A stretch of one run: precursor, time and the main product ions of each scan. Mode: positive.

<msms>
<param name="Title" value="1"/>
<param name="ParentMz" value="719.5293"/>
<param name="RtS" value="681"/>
<mz>136.078 184.073 719.529</mz>
<intensity>1 2 100</intensity>
</msms>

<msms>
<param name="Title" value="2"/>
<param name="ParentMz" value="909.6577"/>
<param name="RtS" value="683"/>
<mz>77.982 111.118 126.054 138.056 151.149 173.119 177.119 184.076 187.078 204.091 213.241 242.060 264.274 273.133 276.157 301.276 310.198 498.749 608.051 718.746 769.200 909.656</mz>
<intensity>3 3 5 3 3 3 3 7 3 10 4 3 4 4 3 3 3 3 3 3 3 100</intensity>
</msms>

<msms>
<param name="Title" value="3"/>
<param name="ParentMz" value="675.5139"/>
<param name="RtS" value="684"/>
<mz>111.963 128.003 184.079 185.084 196.040 214.254 215.160 236.161 279.153 314.991 360.184 416.772 507.407 536.961 554.294 596.155 613.996 666.136 667.173 672.869 673.506 675.514</mz>
<intensity>1 1 2 1 1 1 1 1 1 1 1 1 1 1 1 1 1 1 1 1 1 100</intensity>
</msms>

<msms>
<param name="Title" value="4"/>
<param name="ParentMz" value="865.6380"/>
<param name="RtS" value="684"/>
<mz>120.080 127.170 136.065 152.147 153.109 184.075 186.124 214.227 216.135 222.069 305.979 340.165 370.159 603.546 604.322 604.553 604.585 605.570 768.380 809.390 844.676 865.639</mz>
<intensity>3 2 2 2 2 2 2 2 2 2 2 2 2 2 2 2 2 2 2 2 2 100</intensity>
</msms>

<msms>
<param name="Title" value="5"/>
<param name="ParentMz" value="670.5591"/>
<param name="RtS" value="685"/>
<mz>131.109 169.197 170.205 171.006 175.099 175.135 177.116 184.076 188.082 199.217 211.094 213.225 235.161 257.252 258.254 301.282 310.164 361.000 403.348 461.382 622.035 622.198</mz>
<intensity>18 44 17 11 19 11 45 15 12 14 11 23 21 100 27 27 15 11 15 11 20 12</intensity>
</msms>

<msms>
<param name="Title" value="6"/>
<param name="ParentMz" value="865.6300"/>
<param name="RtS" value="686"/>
<mz>110.075 133.084 159.094 175.088 184.075 301.274 303.222 310.158 328.196 378.192 382.304 416.281 426.326 436.204 493.357 499.184 601.563 605.550 619.337 698.286 743.366 865.630</mz>
<intensity>1 1 1 1 2 1 1 2 1 1 1 1 1 1 1 1 1 2 1 1 1 100</intensity>
</msms>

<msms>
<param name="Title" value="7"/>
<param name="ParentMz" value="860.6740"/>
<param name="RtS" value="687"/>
<mz>112.061 117.093 133.089 133.117 147.100 169.197 175.136 177.112 184.074 204.083 213.223 221.137 251.188 255.236 257.251 258.255 301.275 302.283 454.963 535.461 603.533 860.670</mz>
<intensity>21 34 43 24 24 62 43 50 68 25 79 27 30 21 85 27 78 24 20 20 24 100</intensity>
</msms>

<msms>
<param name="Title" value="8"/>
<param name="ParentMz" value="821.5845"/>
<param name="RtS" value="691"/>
<mz>120.080 129.102 159.089 161.114 184.072 200.076 204.088 228.098 249.166 256.136 269.006 346.176 416.908 431.185 464.024 564.360 601.749 698.601 709.916 734.875 818.647 821.585</mz>
<intensity>1 1 2 1 5 1 1 1 1 1 1 1 1 1 1 1 1 1 1 1 1 100</intensity>
</msms>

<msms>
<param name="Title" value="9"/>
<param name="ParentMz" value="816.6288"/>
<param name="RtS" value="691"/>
<mz>111.115 117.092 127.146 129.097 131.106 133.082 161.118 169.193 175.129 177.110 184.070 185.076 213.220 257.243 265.159 301.271 491.384 629.535 630.544 633.579 799.600 816.623</mz>
<intensity>5 9 6 7 6 9 8 17 5 24 100 14 14 32 8 11 10 7 9 5 10 27</intensity>
</msms>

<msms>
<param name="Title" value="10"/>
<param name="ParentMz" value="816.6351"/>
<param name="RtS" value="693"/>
<mz>113.132 117.091 133.084 161.118 169.193 170.197 175.132 177.111 184.073 185.076 213.220 214.222 219.123 221.136 257.245 301.270 342.307 345.298 357.171 491.388 631.555 816.633</mz>
<intensity>7 7 12 7 18 5 8 21 100 9 24 6 7 8 44 21 6 5 5 6 5 11</intensity>
</msms>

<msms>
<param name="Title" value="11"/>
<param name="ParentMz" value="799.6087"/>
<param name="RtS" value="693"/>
<mz>124.997 130.062 161.115 162.129 169.195 175.133 177.112 184.073 185.169 187.097 194.153 213.222 214.222 221.137 238.173 257.245 258.252 259.099 301.273 450.764 513.336 655.563</mz>
<intensity>11 11 15 14 37 21 67 100 15 12 12 15 26 13 11 46 21 12 15 12 12 40</intensity>
</msms>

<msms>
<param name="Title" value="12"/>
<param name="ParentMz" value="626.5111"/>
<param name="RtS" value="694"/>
<mz>111.113 113.131 147.098 169.192 175.129 191.126 213.218 214.222 257.246 301.270 302.272 343.218 359.185 359.308 393.967 415.969 476.989 541.005 559.013 623.023 624.025 624.105</mz>
<intensity>7 7 7 32 10 7 28 7 10 40 19 9 8 8 6 6 7 16 7 100 42 8</intensity>
</msms>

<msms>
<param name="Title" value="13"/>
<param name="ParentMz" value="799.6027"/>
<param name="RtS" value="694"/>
<mz>76.997 117.088 121.103 129.097 133.084 146.980 169.192 176.138 177.108 184.070 185.075 187.107 213.219 214.223 237.166 257.242 301.270 349.238 516.177 520.246 602.529 655.552</mz>
<intensity>9 24 9 12 20 17 26 10 23 100 13 8 29 9 9 55 30 9 10 13 9 16</intensity>
</msms>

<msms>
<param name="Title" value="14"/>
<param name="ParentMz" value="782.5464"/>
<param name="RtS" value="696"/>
<mz>146.978 184.069 185.072 577.503 599.484 723.472 778.554 779.557 780.550 782.545</mz>
<intensity>26 100 5 5 12 12 9 10 5 14</intensity>
</msms>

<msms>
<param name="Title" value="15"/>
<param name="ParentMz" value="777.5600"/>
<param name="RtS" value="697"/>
<mz>109.101 136.105 146.979 159.091 184.071 186.075 217.082 339.289 356.294 447.193 575.502 577.510 591.522 597.480 599.494 601.433 639.026 650.129 694.394 721.473 774.581 777.560</mz>
<intensity>1 1 2 1 6 1 1 1 1 1 1 1 1 1 1 1 1 1 1 1 1 100</intensity>
</msms>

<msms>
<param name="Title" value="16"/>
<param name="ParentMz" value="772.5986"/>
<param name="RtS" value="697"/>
<mz>117.090 169.193 177.110 184.071 185.075 213.218 221.135 257.243 301.270 447.364 631.542 772.595</mz>
<intensity>4 7 5 100 5 7 5 10 11 6 5 6</intensity>
</msms>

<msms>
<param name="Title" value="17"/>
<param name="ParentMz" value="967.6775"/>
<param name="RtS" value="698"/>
<mz>96.971 113.132 135.103 136.071 157.097 169.190 181.095 184.070 197.128 215.136 228.125 240.132 257.245 264.267 473.181 541.070 606.557 686.247 706.156 765.603 861.906 967.675</mz>
<intensity>4 3 4 3 4 3 4 8 4 3 3 4 4 4 3 6 4 5 3 3 3 100</intensity>
</msms>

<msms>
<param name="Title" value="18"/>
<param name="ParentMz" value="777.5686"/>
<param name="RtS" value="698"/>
<mz>146.979 169.197 184.074 185.075 339.288 575.519 777.569</mz>
<intensity>1 1 2 1 1 1 100</intensity>
</msms>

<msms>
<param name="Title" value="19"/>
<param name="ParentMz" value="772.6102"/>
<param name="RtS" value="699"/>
<mz>117.091 133.085 169.195 175.135 177.113 184.073 185.075 213.220 214.221 221.136 257.247 258.249 301.273 302.276 447.372 772.605</mz>
<intensity>4 12 15 6 6 100 7 18 5 4 15 5 21 5 5 11</intensity>
</msms>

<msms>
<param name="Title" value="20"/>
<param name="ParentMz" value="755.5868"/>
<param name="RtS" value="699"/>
<mz>133.084 146.981 169.194 177.110 184.073 213.219 301.272 551.502 573.482 697.477</mz>
<intensity>6 15 5 5 100 12 8 4 6 6</intensity>
</msms>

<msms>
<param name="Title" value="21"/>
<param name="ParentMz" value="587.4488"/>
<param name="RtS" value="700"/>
<mz>105.068 163.009 191.985 218.040 241.971 268.970 270.031 272.197 286.124 299.138 300.140 301.141 320.662 322.062 347.947 366.798 395.107 439.785 506.368 507.209 585.402 587.449</mz>
<intensity>1 1 1 1 2 1 1 1 1 13 3 2 1 1 1 1 1 1 2 1 1 100</intensity>
</msms>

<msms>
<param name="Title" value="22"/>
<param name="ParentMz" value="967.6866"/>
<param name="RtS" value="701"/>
<mz>129.102 169.133 169.203 184.072 187.076 204.087 239.242 243.141 379.027 388.920 399.223 402.131 447.291 498.082 582.903 680.814 721.490 796.576 821.515 847.833 889.455 967.689</mz>
<intensity>4 4 4 4 4 6 4 4 4 5 4 4 4 4 4 4 4 4 4 4 4 100</intensity>
</msms>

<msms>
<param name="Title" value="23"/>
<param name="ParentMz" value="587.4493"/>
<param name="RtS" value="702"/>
<mz>47.932 152.119 194.026 227.159 235.088 242.847 254.120 271.143 272.161 286.129 299.139 300.143 300.182 333.188 368.933 398.179 534.558 558.554 569.184 577.088 585.186 587.449</mz>
<intensity>1 1 1 1 1 1 1 1 1 1 10 3 1 1 1 1 1 1 1 1 1 100</intensity>
</msms>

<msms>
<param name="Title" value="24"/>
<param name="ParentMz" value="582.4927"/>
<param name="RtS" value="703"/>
<mz>111.115 138.050 147.101 161.121 178.881 188.067 213.223 236.976 257.246 258.247 290.957 299.138 300.141 300.194 315.291 316.294 332.295 390.191 423.793 424.399 437.271 478.328</mz>
<intensity>16 9 12 10 8 11 14 10 41 11 9 100 15 9 24 10 9 10 9 9 9 17</intensity>
</msms>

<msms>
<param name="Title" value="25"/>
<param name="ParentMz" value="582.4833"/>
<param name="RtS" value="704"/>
<mz>95.083 111.115 131.084 131.105 147.097 163.016 169.187 173.017 184.988 257.244 258.245 271.105 277.969 299.136 300.134 315.281 316.288 378.293 408.074 472.322 484.229 579.355</mz>
<intensity>12 11 12 28 27 12 26 11 11 49 22 17 14 100 15 45 15 14 11 15 11 12</intensity>
</msms>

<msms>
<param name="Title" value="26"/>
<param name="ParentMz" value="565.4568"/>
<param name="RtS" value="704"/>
<mz>89.059 102.065 103.073 111.114 131.108 147.106 169.197 169.998 183.023 213.222 251.181 255.004 257.242 272.196 277.959 289.163 315.282 334.167 443.295 447.713 485.673 563.335</mz>
<intensity>56 94 58 51 93 91 82 53 50 71 49 49 81 59 56 73 100 60 49 50 53 73</intensity>
</msms>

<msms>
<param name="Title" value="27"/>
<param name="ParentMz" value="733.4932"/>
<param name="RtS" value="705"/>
<mz>184.061 185.063 733.493</mz>
<intensity>100 5 98</intensity>
</msms>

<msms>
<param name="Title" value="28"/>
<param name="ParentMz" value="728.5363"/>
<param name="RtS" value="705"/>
<mz>117.081 131.098 169.183 175.121 177.099 178.103 184.059 213.207 214.214 219.142 235.138 251.165 257.230 258.233 301.251 337.249 338.253 339.264 345.279 392.264 403.314 728.537</mz>
<intensity>14 24 34 23 58 12 22 31 11 13 24 14 100 17 40 91 18 42 13 21 19 14</intensity>
</msms>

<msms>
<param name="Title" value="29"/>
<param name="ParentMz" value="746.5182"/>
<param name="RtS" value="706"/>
<mz>95.078 109.094 121.095 123.109 135.109 184.061 185.066 265.234 267.250 308.274 339.268 603.496 604.496 605.508 606.510 607.513 743.513 744.516</mz>
<intensity>8 6 8 8 4 71 9 13 7 8 6 14 12 100 53 14 44 30</intensity>
</msms>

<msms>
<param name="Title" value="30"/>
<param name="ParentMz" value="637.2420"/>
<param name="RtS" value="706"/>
<mz>147.102 239.023 295.081 336.990 337.991 393.046 394.051 469.069 525.127 526.129 581.185 582.188 583.189 637.242</mz>
<intensity>12 7 4 43 6 44 8 10 42 11 100 30 10 33</intensity>
</msms>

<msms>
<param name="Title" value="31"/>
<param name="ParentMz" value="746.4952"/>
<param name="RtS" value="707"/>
<mz>95.075 97.091 109.093 125.119 184.055 185.058 265.224 267.239 308.263 339.255 340.261 603.475 604.475 605.489 606.492 607.497 743.489 744.493</mz>
<intensity>5 4 9 5 90 10 6 9 10 9 7 17 6 100 61 12 35 23</intensity>
</msms>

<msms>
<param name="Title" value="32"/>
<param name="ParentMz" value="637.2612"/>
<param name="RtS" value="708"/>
<mz>147.107 239.030 336.999 338.003 393.059 394.063 469.084 525.142 526.145 581.202 582.204 583.207 637.261</mz>
<intensity>19 9 41 4 48 10 10 46 15 100 33 6 29</intensity>
</msms>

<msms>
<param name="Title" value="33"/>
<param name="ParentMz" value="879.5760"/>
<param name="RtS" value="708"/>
<mz>100.077 120.070 129.095 165.105 169.184 184.059 213.205 252.258 257.223 267.984 305.958 306.954 332.117 478.292 504.307 596.214 613.804 737.951 756.500 837.110 867.853 879.576</mz>
<intensity>1 1 2 1 1 1 1 1 1 2 4 1 1 2 2 2 1 1 1 1 1 100</intensity>
</msms>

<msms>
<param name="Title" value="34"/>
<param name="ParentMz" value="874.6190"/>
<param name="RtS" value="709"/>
<mz>117.050 117.084 127.139 133.077 161.106 169.183 173.104 175.079 176.121 177.101 178.106 213.205 214.214 221.121 257.228 258.233 301.252 302.258 506.319 550.997 857.588 874.618</mz>
<intensity>21 41 31 43 30 62 21 35 26 63 35 87 53 23 59 24 56 24 22 22 22 100</intensity>
</msms>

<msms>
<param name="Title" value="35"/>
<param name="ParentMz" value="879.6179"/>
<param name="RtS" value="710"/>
<mz>120.074 127.145 131.065 133.083 177.108 180.121 257.243 266.160 283.990 297.264 301.266 305.974 311.036 313.210 483.037 500.043 502.317 519.244 594.253 818.480 875.656 879.617</mz>
<intensity>1 1 1 1 1 1 2 1 1 1 1 2 1 1 1 1 1 1 1 1 1 100</intensity>
</msms>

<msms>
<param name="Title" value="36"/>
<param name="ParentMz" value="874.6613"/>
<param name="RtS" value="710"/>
<mz>117.090 133.083 161.115 169.190 175.098 175.128 177.107 184.067 205.138 213.216 221.132 256.939 257.240 258.239 265.162 301.266 326.199 329.298 345.290 491.387 607.212 874.661</mz>
<intensity>42 40 43 56 20 25 100 47 25 44 27 21 64 25 24 55 21 21 28 28 21 66</intensity>
</msms>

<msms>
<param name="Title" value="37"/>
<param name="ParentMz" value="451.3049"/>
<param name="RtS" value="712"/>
<mz>117.089 125.000 140.991 146.085 154.074 158.052 163.015 177.048 184.068 187.002 209.115 235.020 241.948 256.138 280.939 289.083 319.202 327.167 333.184 345.180 428.302 451.304</mz>
<intensity>14 14 13 15 14 14 18 14 18 13 13 16 13 14 15 15 14 14 14 14 13 100</intensity>
</msms>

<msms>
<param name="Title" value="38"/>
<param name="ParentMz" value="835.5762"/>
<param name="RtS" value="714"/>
<mz>113.036 117.087 149.081 183.142 184.066 185.070 204.082 265.984 283.020 478.312 498.173 502.295 648.560 649.492 650.494 653.527 760.530 773.480 797.605 832.544 833.549 835.576</mz>
<intensity>1 2 2 2 17 4 2 1 1 2 1 2 1 3 1 2 1 3 1 3 2 100</intensity>
</msms>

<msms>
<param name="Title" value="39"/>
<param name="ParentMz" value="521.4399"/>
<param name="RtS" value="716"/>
<mz>111.119 123.125 144.078 164.053 167.038 180.955 194.949 214.223 224.950 271.265 274.129 289.159 313.206 333.185 334.180 359.163 375.183 377.210 378.221 420.236 435.269 519.264</mz>
<intensity>26 25 26 27 25 26 34 26 29 28 27 30 47 66 29 32 26 98 26 47 27 100</intensity>
</msms>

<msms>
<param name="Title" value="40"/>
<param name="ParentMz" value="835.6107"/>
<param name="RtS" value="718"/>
<mz>117.091 129.097 146.981 169.191 184.073 185.080 301.272 302.276 575.509 649.510 650.521 651.525 832.580 833.574 835.610</mz>
<intensity>1 1 1 1 8 1 1 1 1 1 1 1 1 1 100</intensity>
</msms>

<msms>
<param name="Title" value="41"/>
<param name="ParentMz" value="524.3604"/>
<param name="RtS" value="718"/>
<mz>99.976 144.079 145.123 166.091 169.193 213.227 248.984 269.955 286.714 289.164 293.975 313.199 331.216 333.189 334.198 348.700 377.213 389.245 419.234 457.305 504.330 524.359</mz>
<intensity>5 4 4 4 7 4 4 4 4 6 4 5 4 6 4 4 5 7 4 4 5 100</intensity>
</msms>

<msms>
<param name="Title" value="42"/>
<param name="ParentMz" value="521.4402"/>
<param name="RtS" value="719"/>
<mz>145.073 160.060 166.084 186.104 213.224 273.174 333.182 337.226 377.212 399.268 400.260 422.251 429.281 447.292 458.330 465.769 470.728 478.328 478.771 483.362 498.193 519.262</mz>
<intensity>19 24 18 23 48 20 26 18 47 24 19 19 23 18 21 28 18 19 20 19 18 100</intensity>
</msms>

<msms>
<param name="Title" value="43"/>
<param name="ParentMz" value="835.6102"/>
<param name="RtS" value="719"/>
<mz>113.133 146.981 184.072 185.072 649.514 651.525 773.515 774.513 835.609</mz>
<intensity>1 2 6 1 1 1 1 1 100</intensity>
</msms>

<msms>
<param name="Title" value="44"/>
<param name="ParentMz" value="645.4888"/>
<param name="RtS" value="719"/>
<mz>71.999 110.105 125.009 173.083 184.018 202.028 259.250 284.292 288.200 294.139 301.145 325.822 328.144 337.901 443.435 445.967 448.536 459.872 501.601 574.112 636.102 645.489</mz>
<intensity>1 1 1 1 1 2 1 1 1 1 1 1 1 1 2 1 1 1 1 1 1 100</intensity>
</msms>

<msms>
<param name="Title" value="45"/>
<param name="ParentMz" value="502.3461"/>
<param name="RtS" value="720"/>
<mz>90.065 160.080 163.016 213.223 257.270 266.183 316.705 333.189 334.730 345.186 357.239 371.238 390.222 398.801 405.794 414.291 447.246 499.394 499.841 500.399 500.471 502.347</mz>
<intensity>5 5 5 6 6 5 6 18 6 6 7 8 6 5 5 8 6 73 6 46 5 100</intensity>
</msms>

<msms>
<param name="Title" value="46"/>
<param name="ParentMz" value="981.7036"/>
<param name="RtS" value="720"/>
<mz>101.071 117.093 146.982 148.076 221.133 235.132 245.101 291.214 302.277 310.198 405.898 406.227 512.127 518.249 577.509 581.968 652.246 670.284 672.323 978.744 979.770 981.702</mz>
<intensity>3 3 3 3 3 3 3 3 4 3 5 3 3 3 5 3 3 3 3 3 3 100</intensity>
</msms>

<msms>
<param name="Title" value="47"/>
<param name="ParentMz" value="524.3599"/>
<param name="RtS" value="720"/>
<mz>133.120 165.119 166.089 177.111 226.049 232.917 257.104 288.858 289.156 318.966 333.190 339.220 352.126 368.074 371.240 377.213 419.217 419.303 437.096 521.258 521.858 524.359</mz>
<intensity>9 8 9 12 9 9 11 11 18 11 11 12 9 10 13 35 12 9 9 8 8 100</intensity>
</msms>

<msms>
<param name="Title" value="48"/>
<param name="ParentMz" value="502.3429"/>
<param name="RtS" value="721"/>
<mz>117.093 125.095 136.063 163.015 170.990 177.103 184.069 189.962 289.159 291.168 331.214 333.185 334.189 355.242 363.293 389.207 389.259 399.281 445.286 499.390 500.392 502.342</mz>
<intensity>4 4 4 4 4 4 5 4 10 4 4 10 7 5 5 6 4 4 6 45 39 100</intensity>
</msms>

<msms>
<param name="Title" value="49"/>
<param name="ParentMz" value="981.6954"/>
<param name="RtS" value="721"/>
<mz>104.104 120.084 129.102 134.081 184.076 191.178 206.052 213.215 257.254 389.919 405.902 505.349 541.742 545.260 578.509 683.383 688.667 775.936 782.568 938.199 958.368 981.695</mz>
<intensity>2 2 2 2 2 2 2 2 2 2 3 2 2 2 2 2 2 2 3 2 2 100</intensity>
</msms>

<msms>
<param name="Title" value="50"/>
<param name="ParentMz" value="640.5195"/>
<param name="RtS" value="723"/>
<mz>89.056 113.136 117.089 127.144 131.102 141.164 147.098 149.113 169.189 175.093 177.106 189.954 213.220 241.240 257.242 258.246 285.267 315.281 316.288 374.327 431.354 623.474</mz>
<intensity>16 21 21 26 44 19 22 24 25 22 22 17 21 17 100 25 27 85 44 17 18 24</intensity>
</msms>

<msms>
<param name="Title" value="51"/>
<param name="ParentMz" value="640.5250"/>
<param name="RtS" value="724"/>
<mz>107.065 128.147 131.106 135.972 147.099 149.117 157.122 166.094 169.192 184.068 189.033 193.141 213.217 257.244 264.263 312.389 315.282 322.082 418.992 429.765 431.382 638.896</mz>
<intensity>11 16 29 11 28 13 12 11 20 24 11 15 19 100 12 11 46 11 11 13 12 11</intensity>
</msms>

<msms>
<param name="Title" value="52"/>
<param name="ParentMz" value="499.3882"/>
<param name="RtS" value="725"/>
<mz>136.061 145.064 163.028 177.103 189.033 223.040 231.025 257.977 289.158 312.284 320.127 325.079 333.185 359.097 377.213 378.213 389.239 440.287 441.206 443.132 482.962 499.388</mz>
<intensity>1 1 1 1 1 1 1 1 2 1 1 1 4 1 2 2 1 1 2 1 1 100</intensity>
</msms>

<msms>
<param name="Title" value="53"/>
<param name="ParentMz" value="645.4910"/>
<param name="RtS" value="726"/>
<mz>644.506 645.213 645.345 645.491</mz>
<intensity>1 1 1 100</intensity>
</msms>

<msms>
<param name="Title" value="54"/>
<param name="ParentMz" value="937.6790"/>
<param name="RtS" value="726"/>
<mz>138.052 168.063 184.076 185.167 186.071 204.086 279.005 282.276 305.971 355.177 374.178 516.392 567.260 570.266 587.058 602.791 666.634 685.651 706.930 764.743 900.111 937.679</mz>
<intensity>2 2 2 1 3 3 1 1 1 1 1 1 1 1 1 1 2 2 1 1 2 100</intensity>
</msms>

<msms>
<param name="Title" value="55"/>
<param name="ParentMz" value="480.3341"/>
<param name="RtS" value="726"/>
<mz>102.066 117.089 142.001 144.074 169.193 169.923 181.030 191.936 215.126 226.013 244.019 289.156 307.101 331.207 385.255 404.239 420.265 423.081 447.291 477.835 478.389 480.333</mz>
<intensity>6 12 6 8 6 7 6 7 7 6 6 8 6 6 10 7 7 6 6 7 6 100</intensity>
</msms>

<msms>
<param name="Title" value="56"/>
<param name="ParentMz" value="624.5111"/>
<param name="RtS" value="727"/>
<mz>477.992 540.007 558.016 622.029</mz>
<intensity>6 18 6 100</intensity>
</msms>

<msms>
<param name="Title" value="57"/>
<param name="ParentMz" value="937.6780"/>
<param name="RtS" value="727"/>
<mz>120.964 133.085 177.111 184.070 200.968 204.089 205.090 217.134 257.248 301.145 318.303 366.131 385.201 385.925 452.540 496.247 605.542 653.145 666.646 685.663 931.485 937.679</mz>
<intensity>1 1 1 1 1 1 1 1 3 1 1 2 1 1 1 1 1 1 1 1 1 100</intensity>
</msms>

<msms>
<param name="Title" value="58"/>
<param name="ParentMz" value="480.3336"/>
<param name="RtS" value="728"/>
<mz>61.058 95.081 95.967 102.064 113.000 117.098 125.009 127.109 133.085 169.198 213.235 258.927 271.237 289.169 290.161 345.187 364.767 378.191 404.139 447.285 473.387 480.333</mz>
<intensity>8 8 7 8 9 7 7 7 9 7 8 8 7 9 8 10 7 8 8 11 10 100</intensity>
</msms>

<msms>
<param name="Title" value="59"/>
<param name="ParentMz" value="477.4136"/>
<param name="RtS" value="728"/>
<mz>183.092 210.040 215.112 251.046 252.047 253.053 289.165 290.172 303.198 306.697 307.107 307.165 308.108 345.190 363.172 364.169 371.244 398.099 403.234 407.334 433.228 439.864</mz>
<intensity>14 13 13 84 38 13 18 14 13 14 43 13 29 19 100 20 21 14 16 13 17 13</intensity>
</msms>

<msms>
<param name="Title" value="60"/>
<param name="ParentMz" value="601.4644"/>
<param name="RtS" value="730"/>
<mz>177.001 213.936 239.135 253.129 259.103 275.167 297.970 300.983 323.158 339.182 352.351 430.176 475.298 477.698 478.402 500.943 504.339 555.322 565.146 578.349 593.830 601.464</mz>
<intensity>1 1 1 1 1 1 1 1 1 1 1 1 1 1 1 1 1 1 1 1 1 100</intensity>
</msms>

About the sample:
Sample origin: Homo sapiens
Acquired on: maXis
Study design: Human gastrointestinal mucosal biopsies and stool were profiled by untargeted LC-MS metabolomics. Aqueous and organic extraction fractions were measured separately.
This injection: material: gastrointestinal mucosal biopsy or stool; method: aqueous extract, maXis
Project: Human dataset
Keywords: Human, Gastrointestinal tract
Repository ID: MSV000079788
